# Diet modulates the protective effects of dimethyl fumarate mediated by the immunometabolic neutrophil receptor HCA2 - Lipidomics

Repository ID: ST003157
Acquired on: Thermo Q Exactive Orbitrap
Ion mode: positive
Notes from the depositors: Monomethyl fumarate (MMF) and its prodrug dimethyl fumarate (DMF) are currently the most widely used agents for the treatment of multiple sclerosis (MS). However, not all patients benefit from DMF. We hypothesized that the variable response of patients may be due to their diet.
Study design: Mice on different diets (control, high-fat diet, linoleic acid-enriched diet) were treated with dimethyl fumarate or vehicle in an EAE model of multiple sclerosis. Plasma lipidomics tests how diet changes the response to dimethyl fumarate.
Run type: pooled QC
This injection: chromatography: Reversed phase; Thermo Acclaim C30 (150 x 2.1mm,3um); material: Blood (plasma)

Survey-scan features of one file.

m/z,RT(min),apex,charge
1442.872,11.65,1.0e6,1
834.094,11.65,7.5e5,-
1226.386,11.65,7.4e5,2
754.618,11.65,6.9e5,-
1464.855,11.65,5.7e5,-
940.602,11.65,5.1e5,1
926.586,11.70,8.8e6,1
744.590,11.70,8.7e6,1
1694.207,11.70,6.5e6,1
1598.211,11.70,6.4e6,1
1620.191,11.70,4.7e6,1
1580.159,11.70,3.3e6,1
874.571,11.70,2.4e6,1
1556.162,11.70,2.3e6,1
982.688,11.70,2.2e6,1
1670.710,11.70,2.1e6,1
837.702,11.70,1.9e6,-
1632.204,11.70,1.8e6,1
1239.396,11.70,1.5e6,2
994.573,11.70,1.4e6,1
1645.698,11.70,1.3e6,1
1602.137,11.70,1.3e6,1
1277.408,11.70,1.2e6,-
1657.699,11.70,1.2e6,2
1712.180,11.70,1.1e6,1
1578.141,11.70,1.0e6,-
1233.899,11.70,1.0e6,2
766.573,11.70,1.0e6,1
1762.193,11.70,9.5e5,-
1669.192,11.70,9.4e5,-
1276.407,11.70,9.3e5,-
859.099,11.70,8.2e5,-
1630.210,11.70,7.6e5,1
871.664,11.70,7.4e5,-
1282.381,11.70,7.2e5,-
1654.211,11.70,6.9e5,1
1298.397,11.70,6.8e5,2
1219.391,11.70,6.3e5,-
916.556,11.70,6.0e5,-
1294.883,11.70,5.7e5,-
1062.561,11.70,5.2e5,-
895.666,11.70,5.0e5,-
1311.393,11.70,4.1e5,-
1219.898,11.70,4.0e5,1
1244.908,11.70,3.8e5,-
796.584,11.76,5.5e6,-
1586.215,11.76,2.5e6,1
1264.404,11.76,2.3e6,2
1738.196,11.76,2.0e6,1
1608.196,11.76,1.8e6,1
842.602,11.76,1.7e6,1
847.098,11.76,1.5e6,1
836.110,11.76,1.2e6,-
1286.396,11.76,1.1e6,2
1688.180,11.76,1.1e6,1
1682.706,11.76,9.4e5,2
1274.394,11.76,9.3e5,2
1701.185,11.76,8.0e5,-
1308.391,11.76,6.4e5,-
1261.889,11.76,6.3e5,-
1320.389,11.76,5.9e5,2
1591.172,11.76,5.8e5,1
1691.685,11.76,5.7e5,2
1221.395,11.76,5.4e5,1
918.557,11.76,5.4e5,-
1246.406,11.76,4.5e5,-
812.698,11.82,3.8e6,1
812.681,11.82,2.5e6,-
797.655,11.82,2.4e6,1
850.571,11.82,2.3e6,1
970.574,11.82,1.9e6,1
1588.170,11.82,1.5e6,-
835.100,11.82,1.4e6,-
798.542,11.82,1.1e6,1
916.600,11.82,9.0e5,-
1261.387,11.82,8.7e5,-
1637.235,11.82,5.3e5,-
1232.396,11.82,3.1e5,-
919.576,11.87,1.9e6,1
791.614,11.87,1.7e6,1
892.557,11.87,1.2e6,-
864.572,11.87,1.0e6,1
1629.199,11.87,6.1e5,-
819.636,11.87,5.2e5,-
1607.221,11.87,4.3e5,-
1604.196,11.87,3.7e5,1
816.588,11.92,1.8e6,1
613.556,11.92,1.7e6,-
1580.197,11.92,9.9e5,1
1554.185,11.92,7.2e5,1
1532.201,11.92,6.7e5,1
829.605,11.92,5.9e5,-
1106.550,11.92,5.9e5,1
1207.897,11.92,4.3e5,-
742.573,11.97,5.5e6,1
1558.213,11.97,8.0e5,1
848.652,11.97,7.2e5,1
900.572,11.97,4.7e5,1
630.555,11.97,2.9e5,-
884.574,11.97,2.9e5,-
856.543,11.97,2.1e5,-
1123.541,11.97,1.9e5,-
1038.561,12.02,9.9e5,1
771.640,12.02,7.4e5,-
872.658,12.02,5.7e5,1
1468.892,12.02,4.9e5,1
828.631,12.02,3.7e5,-
781.557,12.02,3.5e5,-
1490.870,12.02,3.3e5,1
1485.916,12.02,3.2e5,-
1194.893,12.02,3.2e5,2
1055.554,12.02,2.4e5,-
846.598,12.07,7.1e6,1
914.586,12.07,1.7e6,1
754.575,12.07,4.6e5,-
987.565,12.07,2.7e5,-
960.545,12.07,2.7e5,1
972.545,12.07,2.7e5,-
1012.546,12.07,2.6e5,-
982.575,12.07,2.6e5,-
793.622,12.07,2.5e5,-
853.569,12.07,2.5e5,-
862.574,12.07,2.3e5,-
1375.074,12.07,2.2e5,1
639.571,12.07,2.2e5,-
1029.536,12.07,1.9e5,-
830.568,12.07,1.8e5,-
1120.566,12.07,1.7e5,-
883.670,12.09,2.0e5,1
945.559,12.09,1.9e5,-
563.465,12.13,1.2e6,1
861.685,12.13,3.5e5,1
827.665,12.13,2.8e5,1
1080.533,12.13,1.7e5,-
794.571,12.16,2.2e6,1
653.551,12.16,4.8e5,1
935.563,12.16,4.5e5,1
816.551,12.16,3.9e5,1
838.537,12.16,3.0e5,-
1401.091,12.16,2.1e5,1
1003.552,12.16,2.1e5,1
546.489,12.16,1.9e5,-
870.670,12.16,1.8e5,-
866.540,12.16,1.7e5,1
631.567,12.19,2.0e6,1
639.497,12.19,1.6e6,1
770.570,12.19,1.3e6,1
691.529,12.19,1.1e6,1
702.545,12.19,1.1e6,1
908.624,12.19,6.7e5,1
913.578,12.19,6.6e5,-
629.551,12.19,6.3e5,-
686.573,12.19,4.4e5,1
634.541,12.19,4.4e5,1
584.526,12.19,3.5e5,1
792.553,12.19,2.9e5,1
669.546,12.19,2.7e5,-
724.528,12.19,2.3e5,-
617.515,12.19,1.9e5,-
746.515,12.19,1.7e5,-
778.576,12.23,7.2e6,1
589.481,12.23,3.8e6,1
637.556,12.23,1.7e6,1
800.559,12.23,1.4e6,1
822.540,12.23,8.7e5,1
549.488,12.23,6.9e5,1
890.527,12.23,3.4e5,1
958.515,12.23,3.2e5,1
804.552,12.23,3.0e5,-
605.455,12.23,2.4e5,-
1155.974,12.23,2.0e5,-
660.557,12.27,2.4e6,1
958.691,12.27,2.2e6,1
643.531,12.27,9.6e5,1
681.486,12.27,8.4e5,-
589.556,12.27,7.7e5,1
625.520,12.27,5.8e5,1
980.673,12.27,3.4e5,1
853.608,12.27,2.1e5,-
848.541,12.27,1.8e5,-
822.637,12.32,4.7e6,1
844.619,12.32,9.7e5,1
728.560,12.32,4.1e5,1
907.574,12.32,3.3e5,1
1026.563,12.32,3.1e5,1
880.550,12.32,1.9e5,-
1094.549,12.32,1.7e5,-
770.606,12.37,4.2e6,1
615.496,12.37,3.9e6,-
890.586,12.37,2.3e6,1
886.591,12.37,6.1e5,1
1527.370,12.37,6.1e5,2
696.557,12.37,6.0e5,-
792.589,12.37,5.8e5,1
1477.121,12.37,4.7e5,1
958.573,12.37,3.9e5,1
932.499,12.37,2.1e5,-
774.542,12.42,2.1e6,1
984.706,12.42,2.0e6,1
1526.867,12.42,1.8e6,1
774.929,12.42,1.2e6,2
611.541,12.42,1.2e6,1
605.550,12.42,1.2e6,1
1464.894,12.42,1.1e6,1
1427.104,12.42,8.9e5,1
850.629,12.42,8.1e5,-
1516.378,12.42,7.8e5,1
1594.857,12.42,7.5e5,1
1608.130,12.42,6.9e5,1
610.541,12.42,6.5e5,-
411.347,12.42,5.6e5,-
1586.142,12.42,5.5e5,1
1175.237,12.42,5.0e5,-
1279.825,12.42,4.0e5,1
801.543,12.42,3.8e5,-
1590.182,12.42,3.6e5,1
801.698,12.42,3.5e5,-
1194.241,12.42,3.5e5,-
1520.857,12.42,2.9e5,-
1215.730,12.42,2.7e5,-
1453.119,12.42,2.6e5,-
928.601,12.47,1.4e6,1
1634.213,12.47,1.3e6,1
1672.223,12.47,1.2e6,1
1180.732,12.47,1.0e6,2
1564.166,12.47,9.4e5,1
1612.227,12.47,8.1e5,1
1587.039,12.47,6.0e5,-
1234.904,12.47,4.7e5,-
1630.212,12.47,4.6e5,1
1608.228,12.47,4.4e5,1
1197.979,12.47,4.3e5,1
1587.540,12.47,4.1e5,-
1621.190,12.47,3.5e5,-
828.599,12.47,3.2e5,2
888.648,12.47,3.0e5,1
1169.741,12.47,2.8e5,2
996.591,12.47,2.7e5,-
945.593,12.47,2.5e5,-
859.665,12.47,2.2e5,-
1575.542,12.47,2.1e5,2
600.520,12.52,7.8e6,1
1646.206,12.52,2.7e6,1
1624.223,12.52,2.2e6,1
812.555,12.52,1.9e6,1
850.572,12.52,1.8e6,1
919.574,12.52,1.3e6,1
835.099,12.52,1.0e6,-
812.514,12.52,9.5e5,1
871.668,12.52,8.3e5,1
503.108,12.52,7.8e5,-
725.163,12.52,5.9e5,-
892.556,12.52,5.3e5,-
1418.087,12.52,4.4e5,-
1240.401,12.52,4.1e5,2
1228.400,12.52,2.3e5,2
766.611,12.56,3.7e6,1
1187.961,12.56,1.6e6,1
970.573,12.56,1.4e6,1
621.449,12.56,9.7e5,1
1038.560,12.56,9.1e5,-
628.551,12.56,7.8e5,-
383.315,12.56,5.5e5,-
916.602,12.56,5.4e5,1
1106.550,12.56,5.3e5,-
439.378,12.56,3.8e5,-
704.559,12.56,3.3e5,-
1619.245,12.56,3.0e5,-
984.590,12.56,2.6e5,-
870.669,12.56,2.2e5,-
848.651,12.61,3.9e6,1
875.623,12.61,7.9e5,-
870.635,12.61,6.6e5,-
807.635,12.65,6.1e6,1
862.627,12.65,4.1e6,1
934.690,12.65,1.2e6,1
1502.858,12.65,4.7e5,-
1168.731,12.65,3.9e5,-
1473.916,12.70,8.8e6,1
615.496,12.70,8.6e6,1
762.425,12.70,8.2e5,-
884.615,12.70,6.6e5,1
1438.877,12.70,6.0e5,1
866.656,12.70,3.8e5,-
781.621,12.75,4.4e6,1
1403.105,12.75,4.2e6,1
794.602,12.75,3.9e6,1
852.570,12.75,3.6e6,1
575.503,12.75,2.5e6,1
610.541,12.75,2.1e6,1
821.621,12.75,1.1e6,-
1155.726,12.75,7.6e5,2
905.601,12.75,5.3e5,-
842.604,12.75,4.0e5,-
1572.189,12.80,4.5e6,1
728.559,12.80,3.3e6,1
641.511,12.80,2.9e6,1
1191.392,12.80,1.6e6,2
716.595,12.80,9.3e5,1
960.706,12.80,8.5e5,-
893.602,12.80,7.8e5,-
1225.892,12.80,6.1e5,-
797.588,12.80,5.7e5,-
1203.900,12.80,5.2e5,-
1550.207,12.86,7.1e6,1
754.574,12.86,6.8e6,1
601.518,12.86,6.1e6,1
1429.119,12.86,5.8e6,1
636.556,12.86,5.5e6,1
826.571,12.86,4.3e6,-
1624.216,12.86,3.8e6,1
850.630,12.86,3.5e6,1
1542.181,12.86,2.3e6,1
817.642,12.86,2.1e6,-
613.556,12.86,1.8e6,1
1516.164,12.86,1.6e6,-
1585.701,12.86,1.5e6,-
1217.916,12.86,1.4e6,2
1981.009,12.86,1.4e6,-
1628.183,12.86,1.3e6,1
1582.210,12.86,1.2e6,1
1560.229,12.86,1.1e6,1
788.455,12.86,1.1e6,-
1564.164,12.86,1.1e6,-
966.695,12.86,1.0e6,1
619.529,12.86,9.4e5,-
1620.189,12.86,9.0e5,-
1614.175,12.86,9.0e5,-
1683.186,12.86,8.6e5,1
828.578,12.86,8.0e5,-
812.104,12.86,7.9e5,-
1244.884,12.86,7.0e5,-
1649.212,12.86,6.5e5,-
1267.876,12.86,5.3e5,2
874.670,12.86,5.0e5,-
872.614,12.86,4.2e5,-
1992.509,12.90,6.2e6,2
1238.397,12.90,3.8e6,2
2027.005,12.90,3.6e6,-
1193.410,12.90,3.5e6,2
2385.815,12.90,3.3e6,1
2026.506,12.90,3.2e6,1
1587.216,12.90,3.1e6,2
2004.537,12.90,3.0e6,1
799.606,12.90,3.0e6,2
1632.200,12.90,2.8e6,2
2004.034,12.90,2.6e6,1
1982.525,12.90,1.8e6,-
1627.680,12.90,1.4e6,1
1734.174,12.90,1.2e6,1
1639.708,12.90,1.1e6,1
2038.022,12.90,1.1e6,-
770.569,12.90,1.1e6,-
2454.803,12.90,1.1e6,-
2034.501,12.90,1.0e6,-
1643.727,12.90,9.7e5,2
1678.723,12.90,9.7e5,-
810.676,12.90,9.7e5,-
1640.194,12.90,9.5e5,2
2035.007,12.90,9.4e5,-
1596.187,12.90,8.8e5,1
801.111,12.90,7.5e5,-
2400.326,12.90,6.2e5,-
1654.208,12.90,5.9e5,-
752.528,12.90,4.5e5,-
1666.192,12.96,6.8e6,1
826.630,12.96,5.9e6,1
1215.930,12.96,3.8e6,2
1609.734,12.96,2.8e6,2
1666.694,12.96,2.1e6,1
1689.242,12.96,1.3e6,-
1678.220,12.96,1.2e6,1
788.845,12.96,1.1e6,-
991.704,12.96,9.5e5,-
1306.381,12.96,9.5e5,2
1652.216,12.96,8.6e5,-
845.090,12.96,7.7e5,-
780.590,12.96,6.7e5,-
1235.390,12.96,5.9e5,-
1245.401,12.96,5.4e5,1
879.083,12.96,4.8e5,-
872.567,12.96,4.3e5,-
1673.202,12.96,4.2e5,2
1251.915,12.96,4.1e5,-
810.699,12.96,3.4e5,-
811.099,13.01,3.9e6,-
827.575,13.01,2.2e6,-
1272.389,13.01,1.4e6,2
1284.419,13.01,1.4e6,-
1249.924,13.01,1.3e6,2
1246.892,13.01,1.1e6,2
822.124,13.01,1.0e6,-
847.663,13.01,1.0e6,-
1233.380,13.01,7.5e5,2
742.610,13.01,7.1e5,1
1284.919,13.01,6.6e5,-
894.566,13.01,4.7e5,-
864.648,13.07,4.5e6,1
946.573,13.07,3.3e6,1
895.576,13.07,3.0e6,1
